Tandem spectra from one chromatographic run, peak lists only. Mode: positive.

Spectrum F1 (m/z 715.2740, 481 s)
ProductMz	int
177.1124	59
301.1407	79
363.1621	54
379.7093	42
437.1913	999
437.2132	380
438.1967	576
438.2107	166
630.3123	40
632.9455	91
715.2724	99

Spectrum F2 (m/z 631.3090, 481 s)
ProductMz	int
223.1335	524
313.1740	449
317.6640	524
357.1623	449
360.1279	999
381.1796	524
384.2132	624
386.8839	599
411.2050	500
424.1845	449
458.2631	500
473.1639	599
511.3134	500
513.2905	824
542.1720	599
567.1497	599
573.2415	624
588.3654	599
602.2894	999
603.3143	524
612.0686	500
622.3210	674

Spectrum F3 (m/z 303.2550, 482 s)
ProductMz	int
120.0963	411
145.1041	808
155.0553	382
158.1003	352
163.1110	514
173.0845	485
181.0572	778
187.1156	323
187.1570	397
192.1694	323
214.0868	426
221.0756	382
229.0573	661
245.2053	426
257.1266	352
260.2000	352
260.2485	485
263.1423	529
285.2039	338
286.1707	999
286.2249	352
286.2699	602

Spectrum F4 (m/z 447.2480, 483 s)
ProductMz	int
85.1038	357
153.0586	357
157.0745	528
164.9401	671
181.0771	614
188.9616	642
243.1929	999
263.1248	314
277.1436	342
290.9225	357
291.1395	428
304.9976	428
305.1358	400
305.1660	357
307.1271	642
328.2904	628
334.2605	871
343.1637	571
361.1513	428
365.1609	428
389.2362	457
430.2673	442

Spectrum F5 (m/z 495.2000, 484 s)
ProductMz	int
103.0787	114
125.0939	99
195.1096	90
197.1253	114
247.1516	114
287.0312	90
295.1217	95
297.1417	104
308.2172	128
386.2003	133
396.8751	85
409.1096	114
409.2747	118
411.1735	95
411.2027	999
436.2314	114
452.4611	398
455.1263	90
487.0096	95

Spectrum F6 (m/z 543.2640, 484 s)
ProductMz	int
194.0907	483
203.1569	333
210.1520	333
217.1208	500
236.0881	350
257.1138	550
271.0831	350
271.1301	366
278.1646	383
301.1437	400
347.1806	366
351.2068	449
363.1729	449
369.2024	483
401.2273	400
411.1929	366
419.2001	350
440.3452	999
440.9795	350
457.1590	416
514.2726	550
526.2154	649

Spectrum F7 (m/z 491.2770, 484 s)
ProductMz	int
111.0807	448
121.0688	362
133.0809	413
139.0563	775
147.0719	379
205.9993	740
207.0911	362
221.0474	482
243.0124	637
243.0230	430
245.0402	500
267.1367	413
277.1562	517
277.7117	999
339.0222	534
367.1222	740
389.2071	672
392.2269	844
395.1596	413
423.2607	413
450.0824	430
474.3170	379

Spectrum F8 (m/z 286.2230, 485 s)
ProductMz	int
126.0233	315
127.1265	221
161.1202	221
165.0866	221
174.1239	242
176.1348	999
183.0005	221
189.0954	357
197.1486	263
198.1379	231
200.0681	231
206.1593	263
208.1278	442
214.1608	242
228.1429	326
244.0805	284
245.1447	431
246.1905	494
248.1386	315
253.0694	378
268.1368	378
286.2237	315

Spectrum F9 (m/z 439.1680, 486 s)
ProductMz	int
116.0536	559
136.1188	260
142.1649	403
150.0858	260
226.9921	429
241.9995	312
265.1097	260
313.1244	390
321.9950	260
324.2429	260
335.2277	299
353.1649	260
357.2511	273
358.2547	273
358.2839	260
379.1643	364
393.1083	299
399.1971	507
399.7185	325
403.2711	260
415.1662	299
439.1733	999

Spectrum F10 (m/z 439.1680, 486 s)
ProductMz	int
111.1193	313
123.0820	656
141.0607	477
161.1342	507
196.1097	298
223.1335	343
237.1244	328
247.1337	581
269.0505	507
301.0312	880
311.2226	612
319.1592	522
322.1472	432
330.2008	313
331.1462	328
352.2067	596
354.3824	388
376.3316	358
395.2648	328
398.9784	999
399.1970	298
399.2441	313

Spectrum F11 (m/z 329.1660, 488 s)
ProductMz	int
107.0909	62
147.1390	76
150.1063	107
159.1105	65
159.1238	60
163.1118	162
177.1278	681
177.1367	283
178.1319	71
187.1201	62
187.1497	79
191.1093	396
201.1041	60
205.1230	999
206.1218	93
223.1174	54
223.1312	65
233.1192	63
237.1528	80
289.1519	76
289.1692	322
298.8725	77

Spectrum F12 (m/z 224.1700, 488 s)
ProductMz	int
56.9496	113
68.0641	142
93.0670	174
93.9763	125
96.0413	90
97.9470	139
97.9693	999
97.9788	145
98.9716	81
100.9355	78
101.9494	362
121.1022	159
123.1196	96
137.0359	136
137.1364	87
138.9673	174
141.9226	70
152.1049	104
189.0726	70
206.1993	72
208.0358	70
210.0525	139

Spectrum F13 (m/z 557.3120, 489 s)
ProductMz	int
79.0517	204
115.0778	227
173.0810	318
215.0735	227
263.7124	227
273.0900	216
277.2164	250
281.1439	341
312.1486	227
327.1536	272
368.2230	250
383.6713	306
393.2603	363
411.1901	227
421.2161	238
430.1921	261
436.0295	261
451.2155	999
496.6936	284
512.2175	272
513.2640	227
548.7799	227

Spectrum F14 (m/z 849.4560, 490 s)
ProductMz	int
209.1986	26
228.7917	49
272.1736	32
354.1925	26
367.2175	154
391.1899	27
600.2725	26
611.2413	39
632.3986	28
650.3457	45
684.9984	32
700.3197	70
722.7042	34
731.9590	28
740.7163	37
768.7613	28
849.4521	999

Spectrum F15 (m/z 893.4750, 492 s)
ProductMz	int
143.1164	109
328.9916	44
335.2207	48
380.1312	53
422.2780	53
470.3726	53
482.2940	48
484.9908	53
509.2831	50
536.2961	61
603.7111	63
620.9886	44
659.0014	46
758.9150	44
783.9057	138
834.8008	116
840.4352	83
853.1915	63
876.0724	59
876.5384	46
878.9639	77
893.4696	999

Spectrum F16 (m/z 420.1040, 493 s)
ProductMz	int
92.9684	89
108.0934	171
114.0037	138
168.1779	95
182.0832	108
210.1246	89
220.1684	177
221.1018	202
238.1830	95
251.1304	102
284.1104	121
291.1188	95
301.0929	85
338.1471	151
339.0711	82
353.2307	95
361.1685	98
363.1006	154
402.1062	317
402.1207	999
403.1275	135
403.3708	89

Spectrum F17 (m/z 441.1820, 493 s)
ProductMz	int
112.0507	164
139.9956	312
150.9458	156
199.0933	148
205.1264	195
214.1477	179
224.1184	203
224.1352	156
230.0980	172
240.1139	179
242.1460	219
295.2260	195
302.1092	179
317.1094	281
341.1042	156
341.1632	164
342.9384	999
349.1811	195
350.1031	179
361.1075	172
383.1794	172
401.1570	187

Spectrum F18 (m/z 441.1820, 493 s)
ProductMz	int
99.0403	500
165.1320	999
179.0714	525
200.0206	525
205.0145	683
232.0811	604
244.1545	578
291.1087	815
296.9702	525
297.2250	578
335.1680	657
345.1259	525
352.1636	999
355.1252	736
355.2106	710
360.1229	578
360.1462	578
362.2619	552
395.1066	525
395.1882	657
401.1606	552
401.2205	631

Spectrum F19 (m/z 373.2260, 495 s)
ProductMz	int
94.0356	126
129.0366	126
142.0529	144
146.0044	151
155.1092	151
175.9857	151
190.0407	144
199.0809	170
229.1202	144
231.1226	245
235.1468	151
251.8465	232
253.1924	170
255.1686	132
266.9981	999
268.0143	521
274.0510	283
314.1534	239
332.1737	182
332.2295	232
333.2083	408
355.0736	251

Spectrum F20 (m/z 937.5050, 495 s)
ProductMz	int
115.0891	408
373.9621	428
412.1981	449
413.2287	489
426.2005	367
459.1161	408
515.2150	387
629.2753	367
814.0450	571
855.8953	408
877.3857	449
878.6633	469
897.0112	999
916.2844	510

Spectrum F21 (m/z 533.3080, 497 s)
ProductMz	int
181.0972	999
213.1684	405
219.1021	257
224.0953	635
251.1369	500
282.1732	270
293.9703	284
301.0686	689
307.1518	297
349.2391	364
357.6833	270
402.0407	257
402.1845	581
405.0421	297
411.2038	284
427.2888	270
429.3043	270
456.2774	324
488.3103	364
493.2124	378
510.8762	270
515.3868	270

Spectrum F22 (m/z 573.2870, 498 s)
ProductMz	int
107.0864	198
142.1594	208
167.0437	366
176.1354	217
207.0620	277
208.9854	208
258.8367	208
275.1479	247
315.9633	574
355.1409	386
362.7043	217
372.9554	999
382.0236	257
393.1751	237
407.1363	237
445.2487	227
447.6955	208
458.7776	208
467.8457	376
492.6504	247
531.2892	237
533.1708	208

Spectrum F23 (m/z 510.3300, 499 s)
ProductMz	int
143.0708	115
238.0289	159
243.1059	231
268.1498	351
268.1592	188
278.1729	115
311.1548	999
311.1712	285
312.1604	322
344.1186	106
358.9261	226
373.2693	115
412.2679	163
424.7165	139
450.3249	250
453.2291	106
465.2703	125
469.2236	106
469.3276	111
470.1919	120
474.3757	188
483.8241	106

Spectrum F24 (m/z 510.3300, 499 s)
ProductMz	int
202.8902	81
211.0822	91
219.0612	78
269.1650	84
299.1768	94
305.1785	78
311.1588	999
312.1744	81
313.1388	68
315.1452	68
319.1520	84
320.0652	68
338.2119	68
339.2931	113
343.1956	78
356.0802	187
371.1395	123
382.2151	78
428.9174	91
450.3188	152
451.3358	78
451.7993	78

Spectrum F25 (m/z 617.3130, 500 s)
ProductMz	int
99.0844	182
141.0670	192
231.1594	192
309.1217	999
313.1235	202
339.2348	182
393.2688	303
416.1013	192
433.1688	202
447.2410	303
456.2267	282
486.2103	192
513.2366	343
515.2285	232
526.0078	212
533.2424	202
576.2681	262
577.9523	303
599.3056	252
600.3561	252
606.5012	242
609.2706	242

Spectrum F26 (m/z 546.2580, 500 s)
ProductMz	int
105.0620	434
112.1228	782
140.0665	478
216.9240	413
246.1339	391
252.0177	521
271.8873	413
293.2231	608
327.1214	652
337.1403	413
348.2288	999
393.2082	413
465.0303	413
472.3212	391
487.2845	413
503.2660	608
505.0376	760
505.2604	413
505.7201	456
529.0809	456
529.2353	717

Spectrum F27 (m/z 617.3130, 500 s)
ProductMz	int
114.0930	230
205.1434	230
225.1119	230
227.1759	999
239.0627	310
247.0420	218
317.1630	218
339.9176	356
367.1009	230
369.1253	230
376.9565	218
390.7128	218
398.6990	574
399.0963	218
426.1747	379
466.9281	241
473.9412	299
480.9283	241
501.0731	241
515.6603	299
516.2856	471
606.3254	230

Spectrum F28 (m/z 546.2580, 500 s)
ProductMz	int
286.1132	666
320.1455	757
344.2361	938
357.1990	666
363.1860	999
371.1273	848
387.2199	545
397.1697	757
416.2461	545
425.2606	545
428.1420	757
429.7970	757
451.1842	575
471.2331	605
489.2000	545
501.2112	757

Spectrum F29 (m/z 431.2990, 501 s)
ProductMz	int
112.1139	577
175.0861	267
207.0664	408
213.0727	338
220.0161	338
227.1455	295
228.8932	253
243.1976	999
297.1771	253
298.1482	352
302.2147	295
303.2448	295
311.0941	253
313.1616	253
319.0403	577
391.1950	338
391.2571	338
399.2668	253
413.2930	281

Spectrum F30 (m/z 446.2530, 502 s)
ProductMz	int
81.0741	999
111.0826	348
121.0401	530
134.0637	409
137.0304	378
198.9433	303
217.0295	348
221.1590	378
263.1318	484
273.0939	333
295.8888	318
301.2034	303
301.7857	318
305.1581	303
320.2318	454
332.2362	363
344.1204	363
348.0806	394
365.1175	333
371.0182	424
396.2284	333
429.2529	439

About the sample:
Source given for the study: cover crops
Study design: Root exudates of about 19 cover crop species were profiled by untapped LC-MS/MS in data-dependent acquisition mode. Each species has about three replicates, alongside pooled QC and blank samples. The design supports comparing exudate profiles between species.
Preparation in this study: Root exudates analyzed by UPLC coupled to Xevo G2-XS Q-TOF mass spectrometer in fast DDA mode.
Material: root exudate
Project: CoverCrop RootExudates LCMS/MS DDA
MassIVE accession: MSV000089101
